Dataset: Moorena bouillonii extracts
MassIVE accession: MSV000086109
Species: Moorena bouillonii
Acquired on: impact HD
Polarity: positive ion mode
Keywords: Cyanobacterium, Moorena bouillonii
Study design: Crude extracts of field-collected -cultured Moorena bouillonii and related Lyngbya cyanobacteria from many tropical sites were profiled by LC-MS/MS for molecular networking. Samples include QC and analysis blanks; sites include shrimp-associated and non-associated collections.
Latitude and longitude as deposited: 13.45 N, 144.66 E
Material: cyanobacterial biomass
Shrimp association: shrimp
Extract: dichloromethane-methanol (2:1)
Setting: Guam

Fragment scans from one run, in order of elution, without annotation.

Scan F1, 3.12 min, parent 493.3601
113.0319	100%
254.1969	30%
381.3031	27%
236.1848	13%
316.2163	12%
334.2278	11%
100.0828	9%
382.3064	8%
114.0354	7%
255.2000	6%
363.2919	5%
350.2593	5%
322.2632	4%
335.2970	4%
353.3076	3%
317.2198	3%
335.2316	3%
146.0931	3%
81.0012	2%
237.1877	2%
280.1781	2%
85.0337	2%

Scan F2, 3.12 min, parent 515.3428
388.2386	100%
515.3425	39%
389.2418	24%
276.1807	4%
390.2439	3%

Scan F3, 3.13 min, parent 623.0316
623.0316	100%
540.0040	88%
477.9854	35%
558.0149	28%
475.9900	21%
393.9624	19%
455.9825	17%
413.9701	12%
415.9665	12%
331.9445	9%
541.0059	9%
351.9511	7%
353.9473	5%
289.9312	5%
457.9791	5%

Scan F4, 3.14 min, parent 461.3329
168.0801	100%
185.1082	62%
136.0506	57%
323.2219	52%
283.1897	16%
153.0786	15%
168.1161	14%
169.0839	12%
324.2264	11%
186.1110	7%
321.2074	6%
237.1805	6%
137.0545	5%
392.1862	4%
354.2092	3%
291.1944	3%
390.1881	3%
356.2088	2%

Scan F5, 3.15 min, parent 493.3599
113.0320	100%
254.1971	27%
381.3028	27%
316.2163	12%
236.1849	11%
334.2270	10%
100.0826	7%
382.3062	6%
114.0354	6%
363.2926	6%
255.2012	5%
335.2952	4%
350.2592	4%
146.0938	3%
322.2631	3%
335.2296	3%
317.2187	3%
288.2195	3%
237.1876	2%
353.3080	2%
81.0014	2%

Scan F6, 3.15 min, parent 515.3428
388.2384	100%
515.3424	40%
389.2419	24%
276.1806	5%
390.2439	3%

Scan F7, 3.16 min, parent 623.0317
623.0317	100%
540.0032	85%
477.9854	31%
558.0143	25%
475.9898	18%
393.9636	18%
455.9832	16%
413.9706	11%
415.9656	11%
331.9431	9%
541.0074	8%
351.9503	7%
457.9777	6%
289.9306	5%
353.9460	4%
559.0172	4%

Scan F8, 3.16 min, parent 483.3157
483.3148	100%
345.2048	22%
408.2201	19%
410.2198	6%
446.1948	6%
409.2237	5%
481.3012	5%
346.2066	4%
444.1977	4%
343.1881	3%
375.1667	2%
388.2730	2%
263.0310	2%
372.2398	2%
305.1729	2%
447.1930	1%
411.2236	1%
319.0964	1%
173.1117	1%
448.1879	1%
329.1776	1%
344.1936	1%
347.2055	1%
393.1855	1%
431.2208	1%
117.0427	1%
389.2740	1%
373.2496	1%

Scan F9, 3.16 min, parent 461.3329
168.0806	100%
185.1086	72%
392.1866	72%
323.2220	56%
390.1882	55%
136.0503	55%
354.2105	33%
406.2007	22%
120.0753	22%
391.1912	19%
404.2070	19%
283.1885	18%
428.1649	18%
393.1893	17%
356.2083	16%
324.2246	14%
153.0798	14%
169.0832	13%
186.1122	12%
405.2079	12%
168.1171	11%
394.1839	11%
355.2163	11%
368.2289	10%
237.1798	9%
424.2137	7%
321.2052	7%
442.1811	7%
370.2241	6%
430.1625	6%
429.1662	5%
102.0629	4%
88.0447	4%
422.2193	4%
137.0546	4%
408.2010	4%

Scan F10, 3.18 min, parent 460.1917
390.1883	100%
392.1871	60%
354.2105	40%
168.0799	39%
404.2054	32%
185.1086	26%
120.0750	25%
391.1925	24%
136.0506	23%
323.2218	22%
406.2035	19%
426.1671	16%
428.1639	15%
356.2086	14%
393.1893	13%
368.2276	13%
394.1846	10%
422.2165	9%
88.0447	8%
355.2129	8%
405.2076	7%
440.1831	7%
442.1813	7%
424.2133	6%
458.1951	5%
430.1642	5%
153.0792	5%
460.1931	5%
407.2055	5%
102.0621	4%
283.1883	4%
370.2255	4%
369.2308	4%
324.2236	4%
429.1672	4%
168.1183	3%

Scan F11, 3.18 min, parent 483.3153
483.3149	100%
408.2212	68%
410.2179	31%
409.2238	23%
345.2037	21%
446.1967	18%
444.1984	15%
445.2015	7%
372.2411	7%
375.1631	7%
319.0994	6%
411.2204	6%
481.2974	4%
447.2004	4%
448.1931	4%
346.2089	4%
263.0355	3%
343.1902	2%
388.2767	2%
373.2442	1%

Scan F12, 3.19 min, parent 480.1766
408.2205	100%
444.1978	35%
410.2183	28%
409.2238	27%
446.1945	20%
345.2047	15%
445.2032	10%
372.2413	9%
414.1660	3%
411.2190	3%
173.1109	2%
346.2067	2%
447.2011	2%

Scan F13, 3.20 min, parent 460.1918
390.1889	100%
392.1863	60%
354.2108	52%
404.2052	33%
120.0752	28%
391.1920	22%
168.0805	19%
406.2030	19%
426.1664	16%
356.2088	15%
368.2274	15%
428.1637	15%
393.1892	14%
355.2139	12%
185.1086	12%
136.0508	10%
394.1833	9%
405.2076	8%
88.0445	8%
323.2229	8%
422.2163	8%
102.0620	7%
440.1837	6%
442.1802	6%
424.2126	5%
458.1934	5%
407.2067	5%
430.1609	5%
460.1932	4%
370.2249	4%
357.2119	4%
369.2297	4%
429.1664	4%
427.1693	4%
408.1998	3%
423.2190	2%

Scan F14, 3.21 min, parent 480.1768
408.2210	100%
444.1982	28%
410.2190	25%
409.2239	22%
446.1959	16%
372.2425	8%
345.2036	7%
445.2014	6%
411.2214	4%
373.2437	3%
447.1993	2%

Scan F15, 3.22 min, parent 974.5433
515.3416	100%
516.3459	30%
483.3172	13%
388.2391	9%
517.3514	6%
484.3186	4%
485.3287	3%

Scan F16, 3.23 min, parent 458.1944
390.1886	100%
392.1862	53%
354.2105	49%
404.2049	34%
120.0752	26%
391.1921	21%
406.2035	19%
426.1660	16%
428.1641	15%
368.2274	14%
355.2135	12%
356.2090	11%
422.2173	9%
393.1876	8%
440.1823	7%
405.2090	7%
102.0620	6%
458.1936	6%
88.0444	6%
442.1819	5%
424.2129	5%
168.0802	4%
369.2300	4%
394.1860	3%
370.2242	3%
427.1710	3%
185.1084	3%
407.2063	2%
430.1609	2%
423.2203	2%
441.1860	2%
323.2207	2%

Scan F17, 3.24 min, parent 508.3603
178.1018	100%
266.1609	42%
161.0735	31%
476.3324	29%
444.3058	24%
179.1043	13%
356.2493	11%
477.3353	10%
133.0752	8%
179.0892	8%
122.0332	8%
196.1144	8%
267.1629	7%
445.3104	7%
160.0897	7%
162.0777	4%
150.1047	4%
374.2616	4%
135.0555	3%
95.0550	3%
161.1096	3%
357.2513	2%
338.2363	2%

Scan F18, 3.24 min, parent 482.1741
408.2213	100%
444.1992	32%
410.2179	28%
409.2227	27%
446.1963	17%
372.2456	8%
445.2017	7%
411.2228	5%
345.2046	4%
447.1977	3%
448.1982	3%
373.2460	2%
412.2218	2%

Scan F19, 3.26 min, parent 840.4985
397.2988	100%
444.1899	66%
156.0791	43%
571.2927	38%
270.1925	31%
213.1420	25%
840.4975	25%
398.3018	25%
359.1339	24%
445.1931	20%
572.2969	15%
243.1553	14%
116.0433	13%
482.3546	12%
128.0813	10%
182.0973	10%
598.3303	8%
725.4337	8%
513.2756	7%
331.1380	7%
100.0829	6%
822.4874	5%
360.1376	5%
271.1968	5%
182.0427	5%
157.0815	5%
446.1902	4%
483.3580	4%
573.2928	4%
599.3313	3%
580.3189	3%
399.3042	3%
726.4349	3%
495.2646	3%
137.1073	3%
355.1562	3%

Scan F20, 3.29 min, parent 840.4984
397.2990	100%
444.1898	70%
156.0790	44%
571.2932	41%
270.1924	32%
840.4972	28%
359.1334	27%
398.3022	27%
213.1418	25%
445.1931	19%
572.2958	15%
116.0431	14%
243.1546	13%
482.3542	12%
128.0811	12%
598.3298	9%
182.0975	8%
513.2752	8%
331.1375	7%
725.4331	7%
100.0825	6%
822.4875	6%
360.1365	6%
271.1963	5%
446.1905	5%
182.0434	5%
573.2945	4%
157.0826	4%
483.3577	4%
599.3336	4%
495.2652	4%
726.4373	4%
399.3055	4%
137.1078	3%
823.4882	3%
214.1453	3%

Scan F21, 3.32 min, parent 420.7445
100.0827	100%
182.0431	51%
331.1371	38%
116.0432	38%
397.2983	27%
359.1331	25%
243.1548	22%
121.0378	22%
270.1925	22%
137.1077	19%
201.1049	14%
150.0679	9%
355.2506	9%
332.1397	8%
418.2664	8%
126.9952	7%
154.0455	7%
101.0857	6%
398.3015	6%
360.1366	6%
183.0455	5%
135.0551	4%
264.1080	4%
98.9959	4%
276.0923	4%
117.0473	4%
102.0258	3%
318.1779	3%
336.1884	3%
364.2161	3%
155.1203	3%
271.1953	3%
70.0312	3%
244.1581	3%
179.0485	2%
242.1004	2%

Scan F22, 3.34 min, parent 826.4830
444.1900	100%
270.1927	47%
359.1337	40%
445.1933	28%
116.0433	23%
557.2770	17%
331.1378	11%
826.4826	11%
360.1366	9%
271.1962	8%
446.1914	7%
558.2798	7%
513.2751	6%
182.0431	6%
598.3306	6%
468.3390	6%
137.1076	4%
495.2654	4%
580.3199	3%
383.2824	3%
711.4170	3%
361.1334	3%
332.1407	3%
599.3344	2%
199.1252	2%
808.4729	2%
514.2785	2%

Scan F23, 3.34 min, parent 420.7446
100.0826	100%
182.0426	48%
116.0434	34%
331.1374	33%
121.0383	24%
137.1075	23%
270.1926	23%
397.2995	23%
359.1323	22%
243.1551	19%
201.1043	14%
126.9952	11%
418.2651	10%
332.1406	9%
355.2509	9%
154.0455	7%
150.0681	7%
398.3015	7%
101.0860	6%
360.1350	5%
98.9967	4%
135.0545	4%
271.1954	4%
183.0450	4%
318.1781	4%
102.0258	4%
179.0498	4%
264.1090	4%
276.0924	3%
244.1592	3%
364.2177	3%
333.1361	3%
155.1216	3%
138.1107	2%
122.0428	2%
117.0478	2%

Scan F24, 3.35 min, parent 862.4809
862.4802	100%
593.2738	7%
708.3408	7%
709.3443	3%
594.2790	2%
412.1616	1%
530.3401	1%
484.1843	1%
444.1901	1%
595.2795	1%
710.3460	1%
359.1317	1%
371.6531	1%

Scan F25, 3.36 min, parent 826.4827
444.1900	100%
270.1926	47%
359.1336	41%
445.1930	27%
116.0433	22%
557.2773	16%
331.1377	12%
826.4821	10%
360.1367	9%
271.1959	8%
446.1913	7%
513.2758	7%
182.0434	6%
598.3306	6%
558.2805	6%
468.3380	6%
137.1079	4%
495.2645	4%
580.3195	4%
383.2833	3%
711.4168	3%
599.3322	3%
361.1329	3%
199.1253	2%
514.2805	2%
332.1409	2%
808.4726	2%

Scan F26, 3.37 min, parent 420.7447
100.0826	100%
182.0429	52%
331.1371	44%
116.0432	34%
397.2991	31%
359.1326	28%
270.1924	26%
243.1544	21%
121.0379	20%
137.1080	19%
201.1047	17%
355.2500	11%
332.1391	10%
126.9948	9%
154.0464	8%
398.3029	8%
150.0675	7%
418.2652	7%
101.0860	7%
271.1961	6%
135.0555	6%
183.0466	6%
276.0915	4%
264.1067	4%
360.1370	4%
98.9964	4%
105.0416	3%
356.2553	3%
318.1766	3%
244.1572	3%
184.0410	3%
95.0551	3%
179.0511	3%
138.1098	3%
102.0620	3%
242.1012	3%

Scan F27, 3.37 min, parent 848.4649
848.4641	100%
694.3262	19%
695.3290	7%
696.3278	3%
597.2696	2%
340.3466	1%
551.2618	1%
399.3044	1%
398.3030	1%
156.0796	1%
530.3412	1%
579.2660	1%
447.1986	1%
116.0426	1%

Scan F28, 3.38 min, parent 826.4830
444.1902	100%
270.1929	47%
359.1341	46%
116.0433	28%
445.1936	27%
557.2783	15%
331.1381	15%
360.1364	10%
826.4835	10%
271.1961	8%
182.0434	8%
513.2760	7%
446.1910	7%
558.2811	6%
598.3312	6%
468.3397	5%
137.1075	5%
495.2650	4%
580.3198	4%
383.2835	3%
361.1335	3%
332.1413	3%
711.4172	3%
514.2789	2%
199.1250	2%
485.2794	2%

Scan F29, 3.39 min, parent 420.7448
100.0828	100%
182.0427	49%
116.0433	40%
331.1378	39%
397.2984	29%
359.1337	29%
270.1929	24%
121.0380	24%
243.1543	23%
137.1075	21%
201.1046	14%
355.2497	11%
101.0856	10%
332.1413	8%
150.0685	8%
398.3012	8%
183.0460	8%
154.0449	7%
382.3252	7%
126.9957	7%
360.1375	6%
102.0625	5%
264.1096	5%
271.1960	5%
244.1580	4%
98.9964	4%
276.0911	4%
318.1768	3%
135.0550	3%
70.0311	3%
364.2174	3%
418.3018	3%
336.1904	3%
105.0409	3%
333.1345	3%
242.1035	3%

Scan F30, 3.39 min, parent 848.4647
848.4642	100%
694.3267	19%
695.3307	8%
696.3276	2%
597.2703	2%
551.2648	1%
340.3464	1%
598.2724	1%
398.3031	1%
447.1894	1%
697.3314	1%
399.3032	1%

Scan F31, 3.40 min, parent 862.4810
862.4807	100%
593.2768	8%
708.3417	7%
709.3428	3%
594.2778	2%
444.1917	1%
412.1612	1%
595.2805	1%
710.3440	1%
359.1332	1%
466.1750	1%
571.2957	1%
537.2487	1%

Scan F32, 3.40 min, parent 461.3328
168.0800	100%
185.1082	63%
323.2223	50%
136.0504	46%
169.0836	16%
153.0785	13%
324.2246	13%
186.1120	7%
388.2745	5%
291.1948	3%
137.0545	3%
424.2535	3%
150.0677	2%
321.2043	2%
305.2097	2%

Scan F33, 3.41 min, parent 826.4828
444.1902	100%
270.1928	50%
359.1339	44%
445.1934	28%
116.0433	28%
557.2773	16%
331.1371	14%
360.1375	10%
826.4819	10%
271.1967	9%
182.0432	8%
513.2753	7%
598.3304	7%
446.1902	7%
137.1076	5%
558.2798	5%
468.3395	5%
495.2644	4%
580.3190	4%
383.2821	3%
332.1415	3%
199.1250	3%
711.4166	3%
514.2781	2%
599.3339	2%
808.4708	2%
361.1325	2%
485.2810	2%

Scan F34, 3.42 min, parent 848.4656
848.4648	100%
694.3265	21%
695.3281	8%
696.3311	3%
597.2692	1%
551.2609	1%
697.3373	1%
579.2581	1%
598.2728	1%

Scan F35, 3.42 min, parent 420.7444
100.0825	100%
382.3244	82%
182.0432	52%
331.1381	39%
116.0434	36%
102.0623	35%
397.3000	33%
359.1335	28%
121.0384	27%
383.3270	24%
120.0749	23%
270.1928	22%
137.1079	18%
243.1545	15%
418.3016	13%
350.2975	13%
101.0875	11%
355.2494	10%
332.1410	8%
183.0467	8%
201.1050	7%
126.9949	7%
150.0676	7%
154.0446	6%
360.1338	6%
102.0267	6%
351.2808	6%
98.9973	5%
398.2997	5%
135.0539	4%
386.2763	4%
318.1790	4%
336.1892	4%
276.0955	4%
264.1109	3%
384.3326	3%

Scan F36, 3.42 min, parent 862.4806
862.4811	100%
593.2754	7%
708.3453	6%
709.3484	4%
594.2784	2%
710.3331	1%
444.1877	1%
182.0963	1%
412.1630	1%
595.2778	1%
860.4663	1%
359.1293	1%
331.1358	1%
484.1841	1%

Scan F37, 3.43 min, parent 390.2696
322.2636	100%
358.2415	78%
336.2793	34%
372.2583	27%
360.2399	23%
120.0750	22%
323.2677	20%
359.2458	15%
390.2667	9%
337.2844	7%
88.0445	7%
374.2565	7%
373.2617	6%
361.2445	4%
102.0630	4%
354.2921	4%
148.9986	3%
142.0625	3%
324.2705	3%
130.0619	2%

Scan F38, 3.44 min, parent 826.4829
444.1899	100%
270.1927	49%
359.1340	42%
445.1932	28%
116.0433	26%
557.2772	15%
331.1369	12%
826.4825	10%
360.1368	10%
271.1958	8%
182.0428	8%
446.1905	7%
513.2752	7%
598.3288	6%
558.2800	6%
468.3386	6%
137.1078	5%
580.3182	4%
495.2643	4%
383.2833	4%
332.1410	3%
711.4168	3%
514.2792	3%
199.1260	3%
599.3320	2%
808.4698	2%
361.1331	2%
171.1278	2%

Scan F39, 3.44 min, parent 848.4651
848.4652	100%
694.3280	21%
695.3289	7%
696.3312	2%
551.2650	1%
597.2718	1%
697.3344	1%

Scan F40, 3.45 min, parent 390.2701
322.2639	100%
358.2416	61%
336.2804	34%
120.0753	21%
323.2663	20%
372.2577	19%
360.2390	17%
359.2443	13%
374.2536	8%
88.0449	7%
337.2867	6%
102.0624	6%
390.2685	6%
354.2899	5%
373.2582	4%
142.0610	3%
361.2419	3%
324.2757	3%
148.9993	2%
